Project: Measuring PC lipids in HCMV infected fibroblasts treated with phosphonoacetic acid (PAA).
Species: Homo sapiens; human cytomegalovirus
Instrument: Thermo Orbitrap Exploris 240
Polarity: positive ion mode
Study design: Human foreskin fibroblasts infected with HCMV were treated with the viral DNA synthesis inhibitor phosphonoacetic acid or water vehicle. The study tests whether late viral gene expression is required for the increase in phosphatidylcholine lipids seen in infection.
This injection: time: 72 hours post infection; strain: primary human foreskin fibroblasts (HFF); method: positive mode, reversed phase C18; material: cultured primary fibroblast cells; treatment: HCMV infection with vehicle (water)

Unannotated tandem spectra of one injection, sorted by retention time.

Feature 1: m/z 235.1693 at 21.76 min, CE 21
strong (>30%): 235.169
weak (<5%): 179.107

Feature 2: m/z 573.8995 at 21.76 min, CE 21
strong (>30%): 67.540 112.665 116.299 163.506 169.519 240.410 294.120 297.532

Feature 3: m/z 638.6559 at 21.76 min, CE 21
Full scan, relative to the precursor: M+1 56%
strong (>30%): 102.128
medium (5-30%): 73.879 103.131 163.183 273.015 400.299 439.421 538.540

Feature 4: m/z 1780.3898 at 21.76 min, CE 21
strong (>30%): 171.729 209.832 260.861 360.472 389.443 619.606 716.740 798.686 923.667 1432.018

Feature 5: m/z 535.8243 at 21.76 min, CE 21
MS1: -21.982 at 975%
strong (>30%): 123.928 299.062 330.845 535.825
medium (5-30%): 105.914 125.966 130.103 238.829 461.232 510.165

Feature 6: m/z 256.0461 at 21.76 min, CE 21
strong (>30%): 194.009 256.046
medium (5-30%): 125.107

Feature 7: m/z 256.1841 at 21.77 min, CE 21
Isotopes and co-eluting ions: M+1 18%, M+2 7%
strong (>30%): 256.184
weak (<5%): 125.107 174.106 194.009

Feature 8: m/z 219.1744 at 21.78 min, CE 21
strong (>30%): 219.174
weak (<5%): 87.970 164.107 171.862

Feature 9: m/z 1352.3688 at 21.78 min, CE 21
strong (>30%): 420.794 693.509 807.521 882.900 1177.293

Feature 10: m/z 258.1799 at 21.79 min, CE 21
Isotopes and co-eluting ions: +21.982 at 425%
strong (>30%): 258.178
weak (<5%): 52.001 61.947 98.124 111.138 196.005

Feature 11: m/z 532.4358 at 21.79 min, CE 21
strong (>30%): 57.601 86.726 142.123 145.146 228.524 425.487

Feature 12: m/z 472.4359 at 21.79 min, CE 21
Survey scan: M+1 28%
strong (>30%): 52.029 76.891 102.128 351.217 358.130 386.951 469.212
